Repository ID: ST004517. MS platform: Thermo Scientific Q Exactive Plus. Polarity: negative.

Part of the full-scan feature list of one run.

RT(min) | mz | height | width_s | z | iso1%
6.15 | 370.1617 | 2.1e5 | 4 | 1 | 18
6.15 | 217.1081 | 1.9e5 | 3 | 1 | 9
6.16 | 519.2657 | 1.3e5 | 9 | 1 | 24
6.16 | 203.0926 | 1.1e5 | 4 | - | -
6.17 | 160.0404 | 5.2e5 | 4 | - | -
6.18 | 473.2240 | 1.8e5 | 4 | 1 | 26
6.18 | 163.0401 | 1.1e5 | 22 | - | -
6.18 | 158.0823 | 2.3e5 | 4 | 1 | 7
6.20 | 89.0245 | 8.5e5 | 4 | - | -
6.20 | 277.1558 | 1.1e5 | 3 | 1 | 15
6.20 | 246.0984 | 9.0e4 | 3 | - | -
6.20 | 346.1409 | 8.8e4 | 10 | 1 | 19
6.22 | 239.0926 | 3.1e5 | 3 | 1 | 14
6.22 | 299.1500 | 1.6e5 | 4 | 1 | 20
6.22 | 362.1456 | 1.2e5 | 3 | 1 | 16
6.23 | 300.1353 | 9.8e5 | 10 | 1 | 18
6.23 | 221.0456 | 2.3e5 | 3 | 1 | 13
6.23 | 273.0882 | 9.8e4 | 2 | - | -
6.23 | 363.1310 | 8.8e4 | 8 | 1 | 16
6.23 | 281.0667 | 2.5e5 | 3 | 1 | 19
6.24 | 85.0659 | 4.2e5 | 4 | 1 | 6
6.24 | 199.0588 | 4.0e5 | 5 | 1 | 8
6.24 | 216.0489 | 1.9e5 | 6 | 1 | 10
6.24 | 285.1320 | 1.9e5 | 3 | 1 | 11
6.24 | 437.1452 | 1.7e5 | 3 | 1 | 23
6.24 | 263.1500 | 1.4e5 | 3 | - | -
6.24 | 432.2138 | 1.1e5 | 4 | 1 | 25
6.24 | 353.1817 | 1.0e5 | 4 | 1 | 13
6.24 | 275.9938 | 9.6e4 | 4 | - | -
6.25 | 192.0667 | 2.5e5 | 3 | 1 | 10
6.25 | 801.2114 | 2.0e5 | 12 | 1 | 44
6.25 | 230.9961 | 1.6e5 | 4 | - | -
6.25 | 357.2144 | 1.7e5 | 3 | 1 | 19
6.26 | 181.0507 | 9.2e4 | 4 | - | -
6.27 | 486.2607 | 2.2e5 | 4 | 1 | 28
6.27 | 326.0703 | 1.2e5 | 5 | - | -
6.27 | 549.2567 | 8.9e4 | 4 | 1 | 29
6.28 | 383.0984 | 1.2e5 | 3 | 1 | 16
6.28 | 352.1038 | 1.3e5 | 4 | 1 | 18
6.28 | 369.0940 | 9.8e4 | 3 | 1 | 18
6.28 | 306.0984 | 8.6e4 | 4 | 1 | 15
6.29 | 413.0912 | 3.4e5 | 3 | 1 | 21
6.29 | 397.1868 | 1.1e5 | 3 | 1 | 20
6.30 | 230.1035 | 2.0e5 | 4 | 1 | 11
6.31 | 490.2143 | 1.1e5 | 3 | 1 | 22
6.32 | 321.1457 | 2.0e5 | 4 | 1 | 14
6.32 | 325.0567 | 1.7e5 | 3 | 1 | 14
6.33 | 346.1299 | 1.5e5 | 4 | 1 | 16
6.34 | 377.1355 | 5.2e5 | 3 | 1 | 18
6.34 | 563.1405 | 4.2e5 | 7 | 1 | 30
6.34 | 227.1039 | 1.3e5 | 3 | 1 | 10
6.34 | 165.0194 | 1.0e5 | 4 | 1 | 8
6.34 | 427.1069 | 9.8e4 | 2 | 1 | 20
6.35 | 323.1348 | 4.0e5 | 3 | 1 | 15
6.36 | 627.1750 | 1.4e5 | 3 | 1 | 38
6.39 | 190.0511 | 3.6e5 | 4 | 1 | 9
6.39 | 542.2832 | 9.2e4 | 3 | 1 | 26
6.40 | 182.0823 | 9.5e4 | 5 | 1 | 10
6.40 | 611.2553 | 4.9e5 | 3 | 1 | 30
6.40 | 230.1398 | 2.9e5 | 3 | 1 | 11
6.40 | 171.0664 | 1.0e5 | 4 | 1 | 9
6.41 | 718.3016 | 1.0e5 | 4 | 1 | 39
6.41 | 371.0985 | 8.7e4 | 4 | 1 | 17
6.42 | 208.0252 | 1.8e5 | 4 | 1 | 9
6.42 | 136.0404 | 1.7e5 | 4 | 1 | 8
6.42 | 187.0072 | 1.4e5 | 4 | 1 | 7
6.42 | 164.0718 | 1.0e5 | 6 | 1 | 10
6.43 | 393.1556 | 2.7e5 | 3 | 1 | 21
6.44 | 481.1169 | 3.4e5 | 3 | 2 | 48
6.44 | 441.1978 | 2.8e5 | 3 | 1 | 18
6.46 | 563.2920 | 1.1e5 | 9 | - | -
6.47 | 771.1999 | 2.7e5 | 13 | 1 | 42
6.47 | 357.2145 | 1.3e5 | 6 | 1 | 19
6.49 | 517.2502 | 3.5e5 | 3 | 1 | 25
6.50 | 207.0664 | 3.8e5 | 3 | 1 | 12
6.50 | 358.1985 | 2.3e5 | 3 | 1 | 16
6.50 | 267.0876 | 1.6e5 | 3 | 1 | 15
6.52 | 230.1035 | 1.4e5 | 3 | 1 | 11
6.52 | 261.1345 | 8.5e4 | 4 | 1 | 13
6.53 | 379.1797 | 1.8e5 | 3 | 1 | 20
6.53 | 383.0986 | 1.2e5 | 3 | 1 | 15
6.53 | 201.1134 | 9.5e4 | 4 | - | -
6.54 | 130.0873 | 3.3e5 | 13 | 1 | 6
6.54 | 239.0927 | 1.6e5 | 3 | 1 | 11
6.55 | 225.1134 | 8.8e5 | 7 | 1 | 13
6.55 | 253.1083 | 1.0e5 | 4 | 1 | 10
6.56 | 383.0443 | 1.0e5 | 2 | 1 | 20
6.57 | 330.2035 | 1.9e5 | 4 | 1 | 16
6.57 | 633.2485 | 1.2e5 | 3 | 1 | 36
6.58 | 413.0912 | 3.1e5 | 3 | 1 | 21
6.58 | 471.1875 | 2.4e5 | 3 | 1 | 28
6.60 | 498.2570 | 3.4e5 | 5 | 1 | 25
6.60 | 643.1701 | 2.1e5 | 3 | 1 | 32
6.60 | 394.1143 | 9.1e4 | 3 | 1 | 20
6.60 | 300.1929 | 1.2e5 | 3 | 1 | 14
6.61 | 247.1187 | 2.7e5 | 3 | 1 | 11
6.61 | 698.3363 | 2.4e5 | 4 | 1 | 35
6.62 | 430.0989 | 4.6e5 | 4 | 1 | 16
6.62 | 485.2239 | 2.7e5 | 7 | 1 | 28
6.62 | 435.0907 | 1.3e5 | 3 | 1 | 20
6.62 | 534.2402 | 1.3e5 | 3 | 1 | 25
6.62 | 452.0811 | 1.2e5 | 4 | 1 | 27
6.63 | 189.0769 | 2.2e5 | 4 | 1 | 12
6.64 | 864.2336 | 1.5e5 | 3 | 1 | 39
6.64 | 161.0820 | 1.0e5 | 4 | - | -
6.66 | 609.1460 | 3.1e5 | 3 | 1 | 28
6.66 | 275.1039 | 1.3e5 | 3 | 1 | 14
6.66 | 672.1417 | 8.9e4 | 3 | 1 | 29
6.67 | 163.0401 | 8.7e5 | 4 | - | -
6.67 | 231.5492 | 2.1e5 | 6 | 2 | 18
6.67 | 250.1086 | 1.7e5 | 4 | 1 | 12
6.68 | 466.1117 | 2.9e5 | 3 | 2 | 47
6.68 | 281.0668 | 1.2e5 | 3 | 1 | 13
6.68 | 486.2568 | 1.1e5 | 3 | 1 | 23
6.69 | 358.1985 | 2.2e5 | 4 | 1 | 17
6.70 | 815.2277 | 2.1e5 | 13 | 1 | 40
6.70 | 332.1618 | 1.2e5 | 16 | 1 | 17
6.70 | 607.3186 | 1.2e5 | 8 | 1 | 27
6.72 | 277.1559 | 3.1e5 | 3 | 1 | 16
6.72 | 247.1553 | 1.1e5 | 3 | 1 | 14
6.72 | 175.0977 | 1.1e5 | 3 | - | -
6.72 | 357.2146 | 8.6e4 | 3 | 1 | 15
6.72 | 314.2088 | 1.2e5 | 3 | - | -
6.72 | 532.2451 | 9.3e4 | 4 | 1 | 24
6.73 | 331.1223 | 9.4e5 | 3 | 1 | 17
6.73 | 342.0912 | 3.9e5 | 23 | 1 | 16
6.74 | 312.0914 | 1.1e5 | 3 | 1 | 17
6.75 | 580.2335 | 8.9e4 | 6 | 1 | 31
6.76 | 371.2189 | 2.0e5 | 3 | 1 | 19
6.76 | 547.2974 | 1.7e5 | 3 | 1 | 24
6.76 | 561.2765 | 4.8e5 | 3 | 1 | 25
6.76 | 161.0456 | 1.4e5 | 16 | - | -
6.76 | 319.0937 | 1.0e5 | 3 | 1 | 16
6.76 | 367.1612 | 9.3e4 | 3 | 1 | 15
6.77 | 181.0508 | 2.7e5 | 3 | 1 | 9
6.78 | 326.1359 | 1.3e5 | 3 | 1 | 17
6.78 | 362.1279 | 1.0e5 | 6 | 1 | 19
6.78 | 986.5914 | 9.1e4 | 3 | 1 | 54
6.78 | 601.0966 | 8.7e4 | 3 | 1 | 26
6.79 | 89.0245 | 8.7e5 | 3 | - | -
6.79 | 206.0823 | 5.1e5 | 3 | 1 | 9
6.79 | 217.1082 | 1.1e5 | 3 | - | -
6.80 | 585.3256 | 9.1e4 | 3 | 1 | 27
6.83 | 333.1344 | 6.8e5 | 3 | 1 | 18
6.83 | 575.2558 | 8.5e4 | 8 | 1 | 22
6.84 | 396.1299 | 3.0e5 | 3 | 1 | 21
6.84 | 192.0667 | 2.0e5 | 4 | 1 | 12
6.84 | 503.1924 | 1.2e5 | 3 | 1 | 36
6.85 | 314.2087 | 1.9e5 | 3 | 1 | 15
6.85 | 300.1929 | 1.4e5 | 3 | 1 | 14
6.85 | 566.2175 | 5.7e5 | 3 | 1 | 27
6.85 | 977.2950 | 3.4e5 | 3 | 1 | 47
6.85 | 330.1348 | 3.4e5 | 4 | 1 | 22
6.85 | 297.0617 | 1.5e5 | 3 | 1 | 14
6.87 | 834.1976 | 3.8e5 | 4 | 1 | 39
6.87 | 85.6889 | 1.6e5 | 4 | - | -
6.88 | 578.2664 | 1.4e5 | 3 | 1 | 24
6.89 | 280.1191 | 2.4e5 | 4 | 1 | 20
6.89 | 367.1510 | 1.6e5 | 6 | 1 | 21
6.90 | 184.0979 | 7.2e5 | 3 | 1 | 10
6.90 | 500.2766 | 2.9e5 | 3 | 1 | 28
6.90 | 563.2722 | 2.0e5 | 3 | 1 | 28
6.90 | 384.1412 | 1.8e5 | 6 | 1 | 18
6.90 | 259.1452 | 1.1e5 | 7 | 1 | 24
6.90 | 801.2118 | 9.7e4 | 3 | 1 | 49
6.91 | 187.8610 | 9.8e4 | 26 | - | -
6.91 | 278.1034 | 8.8e4 | 3 | - | -
6.93 | 173.0818 | 7.4e5 | 4 | 1 | 9
6.93 | 146.9660 | 4.4e5 | 88 | - | -
6.94 | 214.8801 | 1.2e5 | 23 | - | -
6.94 | 651.3441 | 1.1e5 | 8 | 1 | 36
6.94 | 544.2445 | 3.4e5 | 3 | 1 | 27
6.94 | 487.2085 | 8.9e4 | 6 | 1 | 26
6.96 | 358.1982 | 2.1e5 | 3 | 1 | 15
6.97 | 261.1343 | 1.1e5 | 4 | - | -
6.97 | 785.2157 | 3.4e5 | 12 | - | -
6.97 | 456.2170 | 3.0e5 | 3 | 1 | 25
7.00 | 591.3231 | 5.0e5 | 3 | 1 | 25
7.00 | 241.0717 | 2.2e5 | 4 | 1 | 15
7.00 | 361.1292 | 1.9e5 | 4 | 1 | 21
7.00 | 489.2128 | 6.9e5 | 3 | 1 | 29
7.00 | 608.3132 | 1.9e5 | 3 | 1 | 33
7.00 | 786.2190 | 1.5e5 | 12 | - | -
7.00 | 622.2923 | 1.4e5 | 7 | - | -
7.00 | 246.0750 | 1.3e5 | 13 | 2 | 27
7.01 | 605.3026 | 6.4e5 | 4 | 1 | 27
7.01 | 529.2501 | 2.9e5 | 10 | 1 | 25
7.01 | 792.2678 | 1.1e5 | 3 | 1 | 42
7.01 | 264.9804 | 9.2e4 | 5 | - | -
7.02 | 529.1330 | 1.0e5 | 4 | 1 | 27
7.02 | 250.0719 | 8.9e4 | 8 | - | -
7.03 | 391.1398 | 5.4e5 | 3 | 1 | 19
7.03 | 271.0824 | 4.5e5 | 4 | 1 | 18
7.03 | 250.0334 | 2.8e5 | 6 | 1 | 13
7.03 | 339.0721 | 2.2e5 | 20 | - | -
7.03 | 441.1224 | 2.1e5 | 3 | 1 | 21
7.03 | 293.0642 | 1.2e5 | 3 | 1 | 15
7.03 | 451.1609 | 1.2e5 | 3 | 1 | 20
7.03 | 371.0072 | 8.7e4 | 4 | - | -
7.03 | 89.0244 | 1.1e6 | 17 | - | -
7.03 | 579.1505 | 2.6e5 | 4 | 1 | 47
7.03 | 234.0463 | 1.0e5 | 12 | - | -
7.03 | 461.1851 | 9.0e4 | 4 | - | -
7.04 | 530.2289 | 3.6e5 | 4 | 1 | 32
7.05 | 427.1066 | 2.8e5 | 3 | 1 | 21
7.05 | 755.2043 | 1.4e5 | 11 | 1 | 47
7.08 | 233.0431 | 8.5e5 | 13 | - | -
7.08 | 423.1658 | 1.7e5 | 3 | 1 | 31
7.08 | 106.0422 | 1.3e5 | 3 | - | -
7.08 | 261.1344 | 1.0e5 | 3 | - | -
7.08 | 318.9938 | 9.4e4 | 5 | - | -
7.08 | 476.0406 | 8.6e4 | 4 | - | -
7.08 | 89.0243 | 9.6e5 | 1 | - | -
7.08 | 353.1005 | 9.6e5 | 4 | 1 | 19
7.08 | 878.2500 | 4.8e5 | 3 | 1 | 46
7.08 | 90.5806 | 2.0e5 | 3 | - | -
7.08 | 861.2586 | 2.0e5 | 2 | 1 | 44
7.08 | 419.1346 | 1.8e5 | 3 | 1 | 30
7.08 | 431.0431 | 1.7e5 | 4 | 1 | 21
7.08 | 355.9835 | 1.2e5 | 6 | 1 | 15
7.08 | 551.0993 | 1.1e5 | 3 | - | -
7.08 | 264.0876 | 1.1e5 | 3 | - | -
7.08 | 851.2297 | 1.0e5 | 2 | 1 | 41
7.09 | 1157.3217 | 2.1e5 | 3 | 1 | 59
7.09 | 465.1432 | 1.9e5 | 3 | 1 | 15
7.09 | 183.0663 | 1.4e5 | 5 | - | -
7.09 | 84.0090 | 1.1e5 | 11 | - | -
7.09 | 619.2815 | 1.1e5 | 7 | 1 | 31
7.09 | 187.0376 | 1.1e5 | 6 | - | -
7.09 | 446.1121 | 1.0e5 | 3 | 1 | 24
7.09 | 135.0450 | 8.6e4 | 14 | - | -
7.10 | 529.1324 | 1.3e5 | 2 | 1 | 26
7.10 | 164.8294 | 1.2e5 | 3 | - | -
7.10 | 165.2806 | 1.2e5 | 3 | - | -
7.11 | 683.1824 | 1.0e6 | 2 | 1 | 31
7.11 | 409.0750 | 4.9e5 | 3 | 1 | 17
7.11 | 115.0035 | 3.3e5 | 3 | - | -
7.11 | 426.0654 | 3.3e5 | 5 | 1 | 17
7.11 | 705.1645 | 3.0e5 | 2 | 1 | 33
7.11 | 151.0396 | 1.4e5 | 4 | - | -
7.11 | 561.0694 | 1.1e5 | 3 | 1 | 36
7.11 | 85.2732 | 1.0e5 | 3 | - | -
7.11 | 133.0140 | 9.6e4 | 3 | - | -
7.12 | 441.0127 | 1.8e5 | 3 | 1 | 26
7.12 | 325.0567 | 1.4e5 | 3 | 1 | 16
7.12 | 89.0244 | 1.0e6 | 8 | - | -
7.12 | 360.1453 | 1.8e5 | 4 | 1 | 35
7.12 | 635.2718 | 1.1e5 | 3 | 1 | 54
7.12 | 96.9696 | 1.0e5 | 240 | - | -
7.13 | 947.2829 | 3.3e5 | 3 | 1 | 45
7.13 | 622.2926 | 1.5e5 | 3 | 1 | 28
7.14 | 573.2764 | 2.4e5 | 11 | 1 | 31
7.14 | 695.3704 | 1.1e5 | 9 | 1 | 38
7.16 | 293.1509 | 1.1e5 | 5 | 1 | 14
7.18 | 146.9660 | 4.9e5 | 12 | - | -
7.21 | 244.0650 | 1.2e5 | 5 | - | -
7.21 | 305.1033 | 1.1e5 | 3 | 1 | 19
7.21 | 241.8992 | 1.0e5 | 12 | - | -
7.21 | 89.0246 | 7.4e5 | 2 | - | -
7.21 | 652.3397 | 2.3e5 | 3 | 1 | 30
7.21 | 525.3071 | 9.3e4 | 3 | 1 | 35
7.23 | 635.3495 | 7.0e5 | 3 | 1 | 29
7.23 | 431.2221 | 1.9e5 | 4 | 1 | 22
7.23 | 189.8582 | 1.1e5 | 13 | - | -
7.23 | 649.3288 | 6.1e5 | 4 | 1 | 31
7.23 | 389.1243 | 2.2e5 | 3 | 1 | 20
7.23 | 666.3191 | 1.1e5 | 7 | 1 | 33
7.24 | 253.0720 | 5.3e5 | 3 | 1 | 13
7.26 | 468.2463 | 2.2e5 | 3 | 1 | 27
7.26 | 218.0859 | 2.1e5 | 4 | 1 | 9
7.28 | 299.1977 | 8.5e4 | 3 | 1 | 21
7.29 | 505.1354 | 1.0e5 | 4 | 1 | 29
7.31 | 245.0933 | 3.8e5 | 4 | 1 | 13
7.31 | 598.3572 | 2.1e5 | 3 | 1 | 31
7.32 | 427.2337 | 1.3e5 | 3 | 1 | 18
7.32 | 663.3083 | 9.2e4 | 9 | 1 | 32
7.32 | 305.1509 | 1.8e5 | 4 | 1 | 17
7.33 | 246.0752 | 2.8e5 | 10 | 2 | 26
7.33 | 427.1070 | 2.1e5 | 3 | 1 | 22
7.33 | 171.0665 | 2.0e5 | 4 | 1 | 9
7.35 | 375.1087 | 2.0e5 | 3 | 1 | 23
7.35 | 392.0990 | 1.8e5 | 4 | 1 | 20
7.36 | 773.2162 | 1.2e5 | 15 | 1 | 43
7.37 | 217.1083 | 9.4e5 | 3 | 1 | 10
7.37 | 848.2386 | 6.1e5 | 3 | 1 | 42
7.37 | 831.2235 | 2.8e5 | 3 | 1 | 41
7.37 | 87.2462 | 2.0e5 | 2 | - | -
7.37 | 298.0869 | 1.5e5 | 3 | 1 | 13
7.37 | 853.1988 | 1.5e5 | 3 | 1 | 41
7.37 | 870.2605 | 1.0e5 | 3 | 1 | 47
7.37 | 821.1942 | 9.5e4 | 3 | 1 | 45
7.37 | 617.3027 | 2.0e5 | 10 | 1 | 29
7.39 | 309.0619 | 3.1e5 | 3 | 1 | 16
7.40 | 223.0614 | 8.6e5 | 3 | 1 | 12
7.40 | 316.1669 | 1.3e5 | 3 | 1 | 21
7.42 | 146.9661 | 5.0e5 | 7 | - | -
7.42 | 696.3661 | 2.7e5 | 3 | 1 | 32
7.45 | 693.3552 | 6.3e5 | 6 | 1 | 31
7.45 | 818.2028 | 2.4e5 | 4 | 1 | 36
7.45 | 710.3455 | 9.5e4 | 10 | - | -
7.46 | 146.9661 | 5.0e5 | 5 | - | -
7.46 | 303.0514 | 1.4e5 | 4 | 1 | 20
7.47 | 540.3044 | 1.0e5 | 3 | 1 | 27
7.49 | 354.1197 | 1.0e6 | 3 | 1 | 16
7.49 | 289.0444 | 3.2e5 | 4 | 1 | 12
7.49 | 431.1225 | 1.8e5 | 3 | 1 | 20
7.49 | 158.0612 | 1.6e5 | 4 | - | -
7.49 | 262.0702 | 1.6e5 | 10 | 2 | 25
7.49 | 384.1965 | 1.2e5 | 3 | 1 | 21
7.49 | 272.0543 | 4.8e5 | 4 | 1 | 15
7.49 | 409.1408 | 4.6e5 | 3 | 1 | 25
7.49 | 303.9916 | 8.5e4 | 4 | 1 | 15
7.51 | 112.9856 | 8.9e5 | 142 | - | -
7.52 | 571.2525 | 4.3e5 | 4 | 1 | 31
7.52 | 334.1776 | 1.5e5 | 3 | 1 | 21
7.53 | 89.0246 | 8.0e5 | 3 | - | -
7.53 | 199.0073 | 2.0e5 | 4 | 1 | 9
7.53 | 351.1567 | 9.9e4 | 4 | 1 | 23
7.53 | 707.3347 | 9.0e4 | 8 | 1 | 29
7.54 | 263.1503 | 8.9e4 | 4 | 1 | 15
7.55 | 245.0934 | 6.7e5 | 3 | 1 | 13
7.56 | 146.9661 | 5.2e5 | 5 | - | -
7.56 | 267.0513 | 3.5e5 | 3 | 1 | 12
7.56 | 453.0863 | 1.9e5 | 3 | 1 | 18
7.56 | 317.1145 | 1.4e5 | 3 | 1 | 16
7.56 | 209.0457 | 1.2e5 | 3 | 1 | 11
7.56 | 485.2408 | 9.8e4 | 3 | 1 | 35
7.57 | 305.1510 | 3.3e5 | 4 | 1 | 18
7.57 | 853.2001 | 9.4e4 | 3 | 1 | 41
7.58 | 658.3784 | 9.3e4 | 4 | 1 | 32
7.59 | 345.1346 | 1.2e5 | 4 | 1 | 18
7.59 | 286.1664 | 9.8e4 | 3 | 1 | 16
7.59 | 391.1403 | 9.5e4 | 3 | 1 | 21
7.61 | 223.0615 | 1.0e5 | 4 | 1 | 12
7.61 | 740.3927 | 2.8e5 | 3 | 1 | 33
7.64 | 737.3818 | 6.2e5 | 6 | 1 | 33
7.64 | 146.9661 | 5.5e5 | 3 | - | -
7.64 | 661.3292 | 2.0e5 | 9 | 1 | 29
7.65 | 453.1771 | 3.4e5 | 4 | 1 | 23
7.66 | 567.1723 | 2.2e5 | 3 | 1 | 26
7.66 | 500.2190 | 2.1e5 | 4 | 1 | 25
7.66 | 447.2063 | 1.8e5 | 3 | 1 | 22
7.67 | 347.1503 | 7.9e5 | 3 | 1 | 20
7.67 | 410.1460 | 3.6e5 | 4 | 1 | 20
7.67 | 393.1560 | 2.3e5 | 4 | 1 | 19
7.68 | 327.1022 | 8.9e4 | 4 | 1 | 14
7.70 | 427.2338 | 2.9e5 | 3 | 1 | 25
7.70 | 85.9125 | 8.9e4 | 2 | - | -
7.70 | 146.9660 | 5.9e5 | 7 | - | -
7.70 | 297.0981 | 5.5e5 | 4 | 1 | 14
7.70 | 836.2378 | 2.8e5 | 3 | 1 | 39
7.74 | 324.1203 | 1.3e5 | 3 | 1 | 12
7.74 | 513.3072 | 9.8e4 | 3 | 1 | 28
7.75 | 335.1615 | 7.1e5 | 3 | 1 | 17
7.75 | 347.1138 | 2.7e5 | 3 | 1 | 18
7.75 | 303.1352 | 1.0e5 | 4 | 1 | 17
7.75 | 259.1454 | 1.0e5 | 4 | - | -
7.76 | 245.1396 | 1.1e5 | 3 | 1 | 13
7.78 | 173.0820 | 9.6e4 | 4 | - | -
7.79 | 89.0245 | 7.7e5 | 2 | - | -
7.79 | 784.4415 | 2.6e5 | 4 | 1 | 36
7.79 | 420.1602 | 1.9e5 | 4 | 1 | 20
7.80 | 447.0935 | 1.2e5 | 3 | 1 | 24
7.82 | 319.1302 | 1.7e5 | 6 | 1 | 16
7.82 | 781.4305 | 5.8e5 | 6 | 1 | 35
7.83 | 705.3553 | 1.6e5 | 9 | 1 | 38
7.84 | 195.0665 | 2.1e5 | 4 | 1 | 12
7.85 | 146.9661 | 5.4e5 | 6 | - | -
7.87 | 343.1401 | 2.9e5 | 4 | 1 | 17
7.87 | 503.2801 | 2.3e5 | 3 | 1 | 29
7.87 | 333.0983 | 1.7e5 | 3 | 1 | 16
7.87 | 239.1292 | 1.4e5 | 4 | 1 | 13
7.87 | 485.1834 | 9.2e4 | 3 | 1 | 33
7.90 | 198.1138 | 2.2e5 | 4 | 1 | 11
7.90 | 445.1904 | 1.6e5 | 4 | 1 | 29
7.91 | 209.0458 | 3.6e5 | 3 | 1 | 10
7.91 | 289.1659 | 3.1e5 | 3 | 1 | 16
7.91 | 307.1667 | 1.8e5 | 4 | 1 | 18
7.91 | 487.1978 | 1.2e5 | 6 | 1 | 32
7.91 | 311.0777 | 1.1e5 | 10 | 1 | 15
7.91 | 795.4104 | 8.5e4 | 8 | 1 | 34
7.92 | 279.0812 | 9.2e4 | 3 | 1 | 11
7.93 | 345.1346 | 2.1e5 | 3 | 1 | 20
7.93 | 231.1240 | 1.8e5 | 3 | 1 | 13
7.93 | 391.1402 | 1.6e5 | 3 | 1 | 21
7.93 | 429.1769 | 1.2e5 | 3 | 1 | 21
7.93 | 447.2065 | 1.0e5 | 3 | 1 | 28
7.94 | 294.1350 | 4.5e5 | 4 | 1 | 16
7.94 | 567.3152 | 1.6e5 | 3 | 1 | 28
7.94 | 245.5651 | 9.2e4 | 12 | 2 | 26
7.95 | 828.4692 | 2.3e5 | 4 | 1 | 40
7.95 | 241.1085 | 2.0e5 | 4 | 1 | 13
7.95 | 305.1510 | 1.7e5 | 4 | 1 | 17
7.95 | 513.0348 | 1.3e5 | 4 | 1 | 22
7.95 | 90.1642 | 9.3e4 | 3 | - | -
7.97 | 245.1397 | 9.4e4 | 3 | 1 | 14
7.97 | 414.1232 | 3.4e5 | 3 | 1 | 17
7.98 | 287.1504 | 3.1e5 | 4 | 1 | 14
7.98 | 310.1300 | 1.2e5 | 5 | 1 | 18
7.98 | 467.1927 | 1.1e5 | 3 | 1 | 26
